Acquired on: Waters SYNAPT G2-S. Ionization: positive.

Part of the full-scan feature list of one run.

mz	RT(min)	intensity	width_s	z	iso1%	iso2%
663.452	0.57	9.0e3	4	1	43	-
272.063	0.59	1.1e5	3	1	11	-
209.107	0.59	4.7e3	4	-	-	-
293.041	0.59	3.5e3	5	-	-	-
243.065	0.59	3.4e3	4	-	-	-
253.049	0.59	2.3e3	3	-	-	-
216.138	0.61	3.0e5	4	-	-	-
202.121	0.61	1.7e4	4	-	-	-
172.075	0.61	9.7e3	4	-	-	-
188.107	0.61	5.5e3	4	-	-	-
174.091	0.61	3.1e3	8	-	-	-
204.137	0.61	2.9e3	3	-	-	-
255.065	0.63	1.9e6	4	1	13	-
285.075	0.63	3.5e4	3	1	15	-
144.083	0.63	3.1e4	4	-	-	-
190.122	0.63	2.5e4	4	-	-	-
313.070	0.63	1.6e4	4	-	-	-
199.075	0.63	1.0e4	4	1	15	-
227.070	0.63	9.2e3	5	-	-	-
152.062	0.63	4.9e3	6	-	-	-
181.064	0.63	4.5e3	5	-	-	-
119.085	0.63	3.8e3	5	-	-	-
277.047	0.63	3.4e3	3	-	-	-
164.107	0.63	3.3e3	4	-	-	-
234.148	0.64	1.1e5	4	1	12	-
175.148	0.64	7.4e3	4	-	-	-
121.101	0.64	5.8e3	4	-	-	-
193.158	0.64	5.7e3	4	-	-	-
211.169	0.64	5.4e3	2	-	-	-
154.086	0.64	4.9e3	3	-	-	-
251.162	0.64	4.6e3	6	-	-	-
188.073	0.64	4.5e3	3	-	-	-
146.060	0.64	4.2e3	4	-	-	-
333.169	0.64	3.4e3	3	-	-	-
164.070	0.66	1.3e4	3	-	-	-
287.054	0.66	8.3e3	4	-	-	-
230.117	0.66	5.5e3	4	-	-	-
173.107	0.66	3.8e3	4	-	-	-
176.070	0.66	3.7e3	4	-	-	-
176.107	0.66	3.6e3	4	-	-	-
124.076	0.66	3.0e3	3	-	-	-
193.049	0.66	2.6e3	3	-	-	-
173.132	0.66	2.3e3	4	-	-	-
351.016	0.68	2.2e5	4	1	12	5
191.118	0.68	5.8e4	3	-	-	-
246.113	0.68	3.1e3	8	-	-	-
134.060	0.69	5.1e5	3	-	-	-
106.065	0.69	3.3e4	4	-	-	-
118.065	0.69	7.3e3	6	-	-	-
110.060	0.69	6.7e3	4	-	-	-
301.070	0.69	4.5e3	4	-	-	-
133.051	0.69	3.5e3	3	-	-	-
187.123	0.69	3.0e3	3	-	-	-
337.036	0.69	2.7e3	5	-	-	-
162.055	0.71	5.7e4	4	1	8	-
125.060	0.71	3.8e4	3	-	-	-
285.075	0.71	3.0e4	4	-	-	-
177.102	0.71	1.6e4	5	-	-	-
242.011	0.71	6.8e3	4	-	-	-
409.021	0.71	3.5e3	7	-	-	-
225.159	0.71	3.3e3	3	-	-	-
335.021	0.73	3.7e5	4	-	-	-
123.044	0.73	9.6e3	4	-	-	-
179.143	0.73	7.0e3	5	-	-	-
209.128	0.73	6.1e3	4	-	-	-
128.107	0.73	3.6e3	5	-	-	-
140.071	0.73	3.5e3	5	-	-	-
190.086	0.73	3.4e3	4	-	-	-
166.086	0.73	2.9e3	5	-	-	-
181.098	0.73	2.8e3	5	-	-	-
141.055	0.73	2.5e3	9	-	-	-
122.060	0.75	9.6e4	4	-	-	-
202.016	0.75	8.5e4	3	-	-	-
162.091	0.75	8.0e3	5	-	-	-
139.074	0.75	6.0e3	4	-	-	-
153.090	0.75	2.9e3	4	-	-	-
180.102	0.75	2.8e3	5	-	-	-
168.113	0.76	4.0e4	3	-	-	-
151.112	0.76	9.8e3	3	-	-	-
268.153	0.76	9.3e3	4	-	-	-
235.107	0.76	7.8e3	3	-	-	-
237.123	0.76	6.1e3	4	-	-	-
191.106	0.76	5.6e3	4	-	-	-
108.044	0.76	5.4e3	4	-	-	-
146.060	0.76	4.2e3	4	-	-	-
189.102	0.76	3.9e3	4	-	-	-
261.127	0.76	3.8e3	7	-	-	-
242.175	0.76	3.8e3	5	-	-	-
126.022	0.76	3.7e3	5	-	-	-
133.101	0.76	3.7e3	5	-	-	-
297.136	0.76	3.6e3	4	-	-	-
178.086	0.76	3.5e3	5	-	-	-
205.122	0.76	3.3e3	4	-	-	-
153.055	0.76	3.3e3	4	-	-	-
175.147	0.76	3.3e3	4	-	-	-
180.113	0.76	3.2e3	3	-	-	-
330.174	0.76	3.2e3	5	-	-	-
179.106	0.76	3.2e3	5	-	-	-
207.113	0.76	3.1e3	4	-	-	-
137.096	0.76	3.0e3	4	-	-	-
227.140	0.76	3.0e3	7	-	-	-
145.101	0.76	2.9e3	7	-	-	-
150.091	0.76	2.9e3	4	-	-	-
223.133	0.76	2.7e3	6	-	-	-
137.060	0.76	2.7e3	5	-	-	-
187.147	0.76	2.6e3	8	-	-	-
192.079	0.76	2.6e3	4	-	-	-
197.128	0.76	2.5e3	9	-	-	-
135.080	0.76	2.5e3	5	-	-	-
233.153	0.76	2.4e3	5	-	-	-
163.075	0.76	2.4e3	6	-	-	-
191.143	0.76	2.4e3	4	-	-	-
300.216	0.78	5.0e4	3	1	16	-
234.148	0.78	4.3e4	4	1	13	-
344.152	0.78	4.0e4	3	1	18	-
123.055	0.78	8.5e3	5	-	-	-
252.159	0.78	7.4e3	3	-	-	-
219.137	0.78	6.8e3	4	-	-	-
174.091	0.78	6.2e3	4	-	-	-
220.064	0.78	6.0e3	3	-	-	-
154.097	0.78	4.9e3	4	-	-	-
326.196	0.78	4.9e3	3	-	-	-
228.159	0.78	4.9e3	3	-	-	-
358.258	0.78	4.6e3	7	-	-	-
237.148	0.78	4.5e3	5	-	-	-
211.108	0.78	4.2e3	8	-	-	-
299.100	0.78	4.1e3	5	-	-	-
177.126	0.78	3.3e3	5	-	-	-
149.096	0.78	3.1e3	7	-	-	-
216.138	0.78	3.1e3	4	-	-	-
313.070	0.78	2.8e3	6	-	-	-
250.143	0.78	2.8e3	9	-	-	-
144.044	0.78	2.8e3	6	-	-	-
279.170	0.78	2.8e3	3	-	-	-
147.116	0.78	2.6e3	7	-	-	-
229.123	0.78	2.6e3	4	-	-	-
263.164	0.78	2.5e3	10	-	-	-
290.138	0.78	2.5e3	7	-	-	-
226.180	0.78	2.4e3	3	-	-	-
163.112	0.78	2.4e3	11	-	-	-
298.201	0.80	1.6e4	4	-	-	-
127.039	0.80	1.4e4	5	-	-	-
402.283	0.80	9.1e3	4	-	-	-
356.242	0.80	7.4e3	5	-	-	-
266.137	0.80	5.8e3	7	-	-	-
265.154	0.80	5.6e3	3	-	-	-
144.102	0.80	4.6e3	11	-	-	-
342.136	0.80	3.6e3	5	-	-	-
200.128	0.80	3.5e3	6	-	-	-
226.143	0.80	2.9e3	9	-	-	-
328.209	0.80	2.5e3	7	-	-	-
368.205	0.80	2.5e3	4	-	-	-
310.201	0.80	2.4e3	5	-	-	-
410.180	0.81	4.6e4	4	1	20	-
400.268	0.81	1.7e4	6	1	23	-
215.084	0.81	5.9e3	8	-	-	-
278.136	0.81	5.9e3	6	-	-	-
239.139	0.81	4.5e3	5	-	-	-
244.154	0.81	3.8e3	4	-	-	-
279.083	0.81	3.4e3	8	-	-	-
250.093	0.81	2.6e3	8	-	-	-
189.127	0.81	2.5e3	9	-	-	-
181.122	0.81	2.4e3	23	-	-	-
137.107	0.81	2.3e3	10	-	-	-
245.095	0.84	7.2e3	5	1	17	-
256.154	0.84	4.2e3	8	-	-	-
238.106	0.84	2.7e3	10	-	-	-
345.186	0.84	2.5e3	4	-	-	-
310.162	0.86	1.6e4	7	1	16	-
140.082	0.86	1.1e4	13	-	-	-
398.252	0.86	7.4e3	10	1	22	-
208.097	0.86	2.4e3	12	-	-	-
270.169	0.88	7.9e3	7	1	21	-
330.227	0.88	3.1e3	8	-	-	-
242.138	0.88	2.5e3	9	-	-	-
168.065	0.89	3.8e3	20	-	-	-
153.066	0.91	3.6e4	14	1	8	-
188.074	0.91	1.9e4	16	1	10	5
136.039	0.93	7.5e4	15	1	7	1
154.050	0.93	1.4e4	15	1	10	-
108.044	0.93	3.0e3	17	-	-	-
213.123	0.96	2.7e3	17	-	-	-
154.086	0.98	4.5e3	13	1	18	-
142.086	0.98	4.0e3	14	1	14	-
211.118	1.01	9.2e3	21	-	-	-
332.331	1.03	3.6e4	14	1	22	3
360.362	1.03	1.4e4	14	1	28	-
304.299	1.03	7.3e3	13	1	26	-
284.331	1.05	2.3e3	12	1	25	-
181.097	1.07	4.5e3	12	1	17	-
199.108	1.08	3.6e3	17	-	-	-
103.054	1.11	4.1e3	32	-	-	-
160.097	1.11	2.3e3	16	-	-	-
175.126	1.13	1.1e4	7	1	10	14
140.071	1.13	5.3e3	8	1	11	-
166.123	1.13	3.8e3	18	1	14	-
167.081	1.15	3.0e3	8	1	15	-
183.113	1.15	2.8e3	14	-	-	-
150.055	1.16	2.6e4	6	1	16	-
154.097	1.16	2.4e4	18	1	9	-
